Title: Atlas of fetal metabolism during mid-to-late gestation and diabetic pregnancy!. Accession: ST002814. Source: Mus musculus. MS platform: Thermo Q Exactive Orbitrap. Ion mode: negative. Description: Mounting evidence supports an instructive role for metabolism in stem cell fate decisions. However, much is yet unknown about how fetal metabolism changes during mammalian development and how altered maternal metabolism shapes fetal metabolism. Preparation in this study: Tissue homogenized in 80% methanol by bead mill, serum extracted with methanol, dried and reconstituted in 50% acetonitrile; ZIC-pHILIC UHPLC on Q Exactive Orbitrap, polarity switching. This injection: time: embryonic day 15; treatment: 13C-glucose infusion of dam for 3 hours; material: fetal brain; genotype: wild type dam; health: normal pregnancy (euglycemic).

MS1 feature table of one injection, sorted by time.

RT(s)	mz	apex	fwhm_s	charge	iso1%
856	358.836	2.7e4	49	-	-
856	388.890	1.4e4	247	-	-
859	183.027	7.2e4	106	-	-
859	380.818	1.9e4	39	-	-
859	320.860	1.4e4	18	-	-
859	551.925	1.2e4	21	-	-
863	182.899	2.9e4	18	-	-
863	384.802	1.6e4	25	-	-
863	416.832	1.3e4	133	-	-
866	182.954	7.6e4	56	-	-
870	297.152	1.5e4	454	-	-
873	182.997	3.0e4	67	-	-
873	184.985	2.7e4	70	-	-
873	258.890	1.2e4	288	-	-
877	182.930	3.9e4	67	-	-
877	280.904	2.0e4	284	-	-
877	192.918	2.0e4	264	-	-
880	94.969	2.0e4	88	-	-
884	184.932	3.2e4	95	-	-
887	398.822	7.3e4	28	-	-
887	209.892	2.6e4	25	-	-
887	198.907	1.7e4	28	-	-
887	184.935	1.7e4	32	-	-
887	172.916	1.6e4	267	-	-
887	420.804	1.5e4	21	-	-
891	176.940	3.0e4	305	-	-
891	165.942	1.5e4	298	-	-
891	148.060	1.2e4	324	-	-
894	206.045	8.0e4	315	-	-
894	194.939	2.3e4	271	-	-
898	182.939	3.7e4	32	-	-
898	132.983	1.6e4	264	-	-
898	95.003	1.2e4	71	-	-
901	182.955	7.7e4	77	-	-
901	168.947	1.2e4	247	-	-
905	182.936	9.7e4	95	-	-
905	148.960	2.3e4	271	-	-
909	158.974	2.2e4	312	-	-
912	182.899	3.2e4	28	-	-
912	183.031	3.1e4	56	-	-
916	182.930	3.1e4	21	-	-
919	182.934	8.5e4	49	-	-
919	152.970	1.4e4	274	-	-
923	182.987	8.0e4	81	-	-
923	190.917	1.4e4	264	-	-
926	392.862	3.8e4	224	1	25
926	94.969	2.0e4	49	-	-
930	250.035	6.8e4	311	-	-
930	235.952	6.5e4	157	-	-
930	313.930	1.6e4	158	-	-
937	268.070	2.4e4	281	-	-
937	94.982	1.5e4	63	-	-
940	406.900	1.3e5	230	-	-
940	182.946	1.7e4	63	-	-
940	290.016	1.2e4	271	-	-
944	182.955	7.7e4	115	-	-
944	182.930	3.5e4	63	-	-
944	182.998	1.9e4	66	-	-
954	328.923	2.1e5	223	-	-
958	182.944	1.8e4	73	-	-
961	182.979	2.5e4	80	-	-
961	430.871	1.4e4	206	-	-
964	74.992	5.5e4	461	-	-
964	407.900	2.9e4	220	-	-
964	212.949	1.6e4	181	-	-
968	182.982	1.9e4	21	-	-
968	348.859	1.2e4	171	-	-
971	372.875	1.9e4	203	-	-
971	185.028	1.6e4	42	-	-
971	372.913	1.3e4	164	-	-
978	314.885	1.0e5	227	-	-
978	182.896	7.3e4	38	-	-
978	184.893	2.4e4	62	-	-
978	94.954	1.5e4	118	-	-
982	182.987	7.3e4	55	-	-
982	370.891	1.3e4	163	-	-
982	173.968	1.3e4	177	-	-
985	232.936	1.2e4	209	-	-
988	183.027	5.9e4	13	-	-
988	315.884	1.7e4	230	-	-
988	316.881	1.5e4	202	-	-
988	198.948	1.5e4	202	-	-
988	408.899	1.4e4	206	-	-
992	414.843	3.0e4	213	-	-
992	232.948	1.9e4	149	-	-
992	142.961	1.7e4	295	-	-
992	276.925	1.6e4	156	-	-
992	388.852	1.5e4	195	-	-
992	234.931	1.5e4	275	-	-
995	140.964	1.0e5	305	-	-
995	251.946	2.6e4	206	-	-
995	214.932	1.6e4	257	-	-
995	270.892	1.3e4	195	-	-
995	172.975	1.2e4	274	-	-
999	288.894	2.1e4	212	-	-
999	94.969	1.8e4	49	-	-
999	305.993	1.4e4	278	-	-
999	256.915	1.3e4	198	-	-
999	312.909	1.3e4	164	-	-
1002	172.969	2.3e5	219	-	-
1002	156.941	1.5e5	305	-	-
1002	329.923	3.4e4	230	-	-
1006	252.943	2.5e4	195	-	-
1006	330.920	2.2e4	171	-	-
1006	292.915	1.7e4	129	-	-
1009	154.971	3.0e4	159	-	-
1009	152.982	2.1e4	177	-	-
1013	183.029	6.3e4	62	-	-
1013	154.958	5.4e4	230	-	-
1013	95.004	1.6e4	107	-	-
1016	188.953	1.4e4	264	-	-
1016	328.886	1.3e4	152	-	-
1020	256.889	1.5e4	223	-	-
1023	254.918	1.5e5	219	-	-
1023	141.965	1.4e4	298	-	-
1023	183.000	1.2e4	28	-	-
1027	156.907	3.5e4	52	1	19
1034	336.866	3.1e4	219	-	-
1037	94.982	1.4e4	76	-	-
1041	354.877	6.8e4	209	-	-
1041	254.930	1.6e4	145	-	-
1041	138.981	1.3e4	187	-	-
1044	194.951	1.2e5	202	-	-
1044	272.018	2.5e4	319	-	-
1044	94.969	1.9e4	59	-	-
1044	255.917	1.7e4	219	-	-
1047	222.914	1.1e5	272	-	-
1047	294.910	4.7e4	145	-	-
1047	182.943	1.6e4	52	-	-
1047	184.894	1.6e4	27	-	-
1047	320.889	1.4e4	90	-	-
1047	296.881	1.3e4	145	-	-
1051	276.900	2.5e4	100	-	-
1051	520.807	1.6e4	83	-	-
1058	183.028	6.9e4	134	-	-
1058	442.829	1.4e4	41	-	-
1058	247.929	1.3e4	62	-	-
1061	376.859	4.6e4	114	-	-
1061	300.903	1.5e4	104	-	-
1065	180.957	8.9e4	292	1	15
1065	342.871	2.4e4	41	-	-
1065	260.922	1.9e4	55	-	-
1065	316.043	1.4e4	62	-	-
1065	247.911	1.2e4	45	-	-
1068	246.929	9.5e4	97	-	-
1068	244.904	8.7e4	44	-	-
1068	312.010	5.5e4	62	-	-
1068	234.944	4.5e4	73	-	-
1068	262.907	4.5e4	59	-	-
1068	290.028	4.1e4	292	-	-
1068	224.914	4.0e4	62	-	-
1068	306.896	3.3e4	66	-	-
1068	316.892	2.6e4	38	-	-
1068	206.936	1.7e4	184	-	-
1068	323.873	1.5e4	34	-	-
1068	332.872	1.4e4	31	-	-
1068	343.869	1.4e4	24	-	-
1068	258.947	1.3e4	124	-	-
1071	328.877	7.0e4	44	-	-
1071	300.915	3.6e4	38	-	-
1071	264.907	3.1e4	38	-	-
1071	182.979	3.0e4	79	-	-
1071	288.885	2.6e4	48	-	-
1071	426.853	2.4e4	38	-	-
1071	460.841	2.2e4	45	-	-
1071	482.824	1.9e4	45	-	-
1071	382.863	1.8e4	34	-	-
1071	248.926	1.5e4	59	-	-
1075	394.848	5.4e4	31	-	-
1075	312.900	5.3e4	41	-	-
1075	377.981	3.9e4	44	-	-
1075	418.864	3.6e4	24	-	-
1075	146.964	3.1e4	38	-	-
1075	448.835	3.1e4	28	-	-
1075	352.892	2.8e4	51	-	-
1075	378.871	2.4e4	31	-	-
1075	318.886	2.4e4	14	-	-
1075	330.879	2.1e4	34	-	-
1075	417.974	1.9e4	21	-	-
1075	258.908	1.9e4	17	-	-
1075	239.928	1.8e4	20	-	-
1075	118.007	1.7e4	230	-	-
1075	532.818	1.5e4	14	-	-
1075	238.912	1.4e4	21	-	-
1075	483.945	1.3e4	21	-	-
1079	266.928	9.4e4	59	-	-
1079	372.891	7.5e4	27	-	-
1079	291.894	6.8e4	24	-	-
1079	332.899	5.7e4	41	-	-
1079	434.840	3.4e4	24	-	-
1079	101.979	3.4e4	48	-	-
1079	283.905	2.6e4	24	-	-
1079	182.981	2.6e4	28	-	-
1079	370.871	2.6e4	24	-	-
1079	424.851	2.4e4	14	-	-
1079	500.811	2.4e4	21	-	-
1079	388.863	2.3e4	14	-	-
1079	441.844	2.3e4	14	-	-
1079	436.842	2.2e4	24	-	-
1079	421.848	2.2e4	14	-	-
1079	589.908	1.6e4	17	-	-
1079	434.854	1.6e4	14	-	-
1079	527.970	1.4e4	28	-	-
1079	304.900	1.2e4	14	-	-
1082	356.883	6.7e4	28	-	-
1082	364.871	6.0e4	21	-	-
1082	409.865	6.0e4	20	-	-
1082	438.863	5.9e4	24	-	-
1082	344.875	5.8e4	24	-	-
1082	397.857	5.2e4	34	-	-
1082	336.887	5.0e4	21	-	-
1082	389.868	4.8e4	20	-	-
1082	311.890	4.7e4	24	-	-
1082	303.901	4.4e4	28	-	-
1082	250.919	4.1e4	27	-	-
1082	478.855	4.1e4	31	-	-
1082	306.920	4.0e4	38	-	-
1082	371.869	3.1e4	14	-	-
1082	182.946	2.8e4	55	-	-
1082	338.883	2.8e4	14	-	-
1082	416.862	2.5e4	14	-	-
1082	313.901	2.4e4	34	-	-
1082	391.865	2.2e4	14	-	-
1082	330.895	1.6e4	14	-	-
1082	210.079	1.6e4	34	-	-
1082	540.817	1.4e4	17	-	-
1085	450.839	5.8e4	27	-	-
1085	366.883	5.3e4	31	-	-
1085	417.854	5.2e4	31	-	-
1085	462.847	4.7e4	17	-	-
1085	503.821	4.7e4	20	-	-
1085	373.883	4.5e4	31	-	-
1085	495.833	4.5e4	27	-	-
1085	515.828	4.5e4	24	-	-
1085	556.803	4.1e4	27	-	-
1085	523.817	4.1e4	24	-	-
1085	609.786	3.8e4	31	-	-
1085	442.850	3.7e4	27	-	-
1085	100.979	3.6e4	27	-	-
1085	568.810	3.5e4	17	-	-
1085	384.874	3.3e4	24	-	-
1085	470.835	3.1e4	24	-	-
1085	472.847	2.6e4	24	-	-
1085	576.798	2.4e4	17	-	-
1085	555.808	2.2e4	14	-	-
1085	406.868	1.9e4	17	-	-
1089	505.832	5.6e4	20	-	-
1089	419.865	5.4e4	20	-	-
1089	399.868	4.4e4	20	-	-
1089	538.818	4.3e4	27	-	-
1089	452.850	4.2e4	24	-	-
1089	548.814	4.1e4	27	-	-
1089	386.879	4.1e4	27	-	-
1089	558.814	3.6e4	24	-	-
1089	333.897	3.4e4	27	-	-
1089	611.795	3.3e4	24	-	-
1089	644.782	3.1e4	24	-	-
1089	694.759	3.0e4	20	-	-
1089	376.863	2.6e4	14	-	-
1089	346.886	2.6e4	24	-	-
1089	439.861	2.5e4	13	-	-
1089	621.790	2.0e4	17	-	-
1089	566.801	1.7e4	20	-	-
1089	91.637	1.6e4	14	-	-
1092	632.788	1.9e5	20	1	15
1092	685.770	1.9e5	24	-	-
1092	401.368	1.0e5	24	-	-
1092	100.980	8.1e4	28	-	-
1092	844.718	5.9e4	20	-	-
1092	719.259	4.6e4	20	2	69
1092	813.729	4.4e4	24	-	-
1092	666.277	4.4e4	17	2	68
1092	983.667	4.3e4	20	-	-
1092	749.757	4.2e4	24	-	-
1092	643.792	3.6e4	17	-	-
1092	485.836	3.0e4	27	-	-
1092	580.309	3.0e4	24	-	-
1092	99.005	2.8e4	34	-	-
1092	591.799	2.6e4	20	-	-
1092	683.768	2.4e4	17	-	-
1092	769.766	2.2e4	20	-	-
1092	792.238	1.9e4	14	-	-
1092	114.956	1.6e4	563	-	-
1092	864.709	1.5e4	17	-	-
1095	579.807	2.2e5	24	1	17
1095	546.822	1.9e5	31	-	-
1095	100.994	1.9e5	17	-	-
1095	738.752	1.5e5	20	1	24
1095	771.739	1.4e5	20	1	18
1095	100.972	1.4e5	14	-	-
1095	654.784	1.3e5	24	-	-
1095	484.848	1.2e5	31	-	-
1095	101.010	1.2e5	14	-	-
1095	791.736	1.1e5	20	-	-
1095	100.957	9.0e4	34	-	-
1095	908.703	8.5e4	24	-	-
1095	707.765	8.2e4	20	-	-
1095	348.386	7.8e4	31	2	47
1095	526.825	7.6e4	27	-	-
1095	802.736	7.1e4	24	-	-
1095	123.002	6.6e4	24	-	-
1095	877.703	6.4e4	20	-	-
1095	732.090	6.3e4	17	-	-
1095	754.077	6.3e4	17	-	-
1095	601.801	6.2e4	31	-	-
1095	789.400	6.1e4	17	-	-
1095	696.774	6.1e4	20	-	-
1095	897.701	5.5e4	20	-	-
1095	178.974	5.4e4	55	-	-
1095	652.787	4.6e4	24	-	-
1095	767.410	4.6e4	14	-	-
1095	613.295	4.5e4	24	-	-
1095	950.683	4.3e4	20	-	-
1095	560.313	4.3e4	20	2	58
1095	866.712	4.2e4	17	-	-
1095	838.053	4.1e4	14	-	-
1095	855.720	4.1e4	14	-	-
1095	686.273	3.8e4	17	-	-
1095	106.039	3.8e4	38	-	-
1095	873.373	3.3e4	14	-	-
1095	655.285	3.2e4	24	-	-
1095	895.364	3.0e4	14	-	-
1095	184.938	2.9e4	24	-	-
1095	825.222	2.9e4	14	-	-
1095	772.241	2.8e4	14	2	91
1095	919.691	2.8e4	17	-	-
1095	295.404	2.7e4	24	-	-
1095	894.694	1.9e4	20	-	-
1095	103.013	1.8e4	155	-	-
1095	708.265	1.6e4	14	-	-
1095	972.676	1.5e4	14	-	-
1095	648.114	1.3e4	14	-	-
1099	96.987	2.3e5	24	-	-
1099	100.000	1.7e5	34	-	-
1099	200.956	1.6e5	69	-	-
1099	134.984	1.5e5	41	-	-
1099	277.923	1.5e5	38	-	-
1099	122.980	1.3e5	17	-	-
1099	100.987	1.0e5	27	-	-
1099	268.923	9.4e4	31	-	-
1099	378.884	9.2e4	34	-	-
1099	453.848	8.5e4	24	-	-
1099	147.961	8.3e4	24	-	-
1099	237.931	8.2e4	24	-	-
1099	314.898	7.8e4	31	-	-
1099	368.382	7.3e4	31	-	-
1099	683.436	7.3e4	20	-	-
1099	122.971	7.3e4	27	-	-
1099	187.954	6.9e4	24	-	-
1099	160.963	6.5e4	38	-	-
1099	122.961	6.5e4	27	-	-
1099	124.000	5.9e4	31	-	-
1099	188.965	5.9e4	17	-	-
1099	122.929	5.6e4	27	-	-
1099	246.941	5.5e4	24	-	-
1099	100.998	5.4e4	24	-	-
1099	253.926	5.3e4	20	-	-
1099	760.746	4.7e4	24	-	-
1099	100.989	4.3e4	34	-	-
1099	758.748	4.2e4	20	-	-
1099	440.884	4.1e4	31	-	-
1099	166.979	4.0e4	24	-	-
1099	293.918	3.9e4	24	-	-
1099	188.947	3.9e4	18	-	-
1099	788.733	3.8e4	17	1	50
1099	184.993	3.7e4	20	-	-
1099	590.812	3.6e4	24	-	-
1099	84.989	3.5e4	27	-	-
1099	228.968	3.5e4	31	-	-
1099	184.986	3.4e4	207	-	-
1099	860.043	3.4e4	14	-	-
1099	739.254	3.4e4	17	2	107
1099	99.041	3.3e4	34	-	-
1099	100.977	2.9e4	34	-	-
1099	142.049	2.5e4	51	-	-
1099	168.971	2.4e4	24	-	-
1099	359.890	2.3e4	31	-	-
1099	970.675	2.3e4	14	-	-
1099	131.966	2.3e4	21	-	-
1099	100.990	2.2e4	27	-	-
1099	704.761	2.1e4	24	-	-
1099	810.724	2.0e4	20	-	-
1099	122.956	2.0e4	20	-	-
1099	621.813	1.9e4	20	-	-
1099	184.975	1.9e4	34	-	-
1099	250.938	1.8e4	17	-	-
1099	166.064	1.8e4	535	-	-
1099	383.887	1.6e4	24	-	-
1099	399.882	1.6e4	24	-	-
1102	620.781	9.0e4	14	-	-
1102	82.973	5.8e4	48	-	-
1102	182.897	5.5e4	86	-	-
1102	356.902	5.4e4	34	-	-
1102	746.743	5.4e4	24	1	44
1102	165.972	5.1e4	24	-	-
1102	832.709	4.5e4	17	-	-
1102	81.989	4.0e4	34	-	-
1102	343.895	4.0e4	34	-	-
1102	779.726	3.9e4	17	-	-
1102	183.023	3.8e4	20	-	-
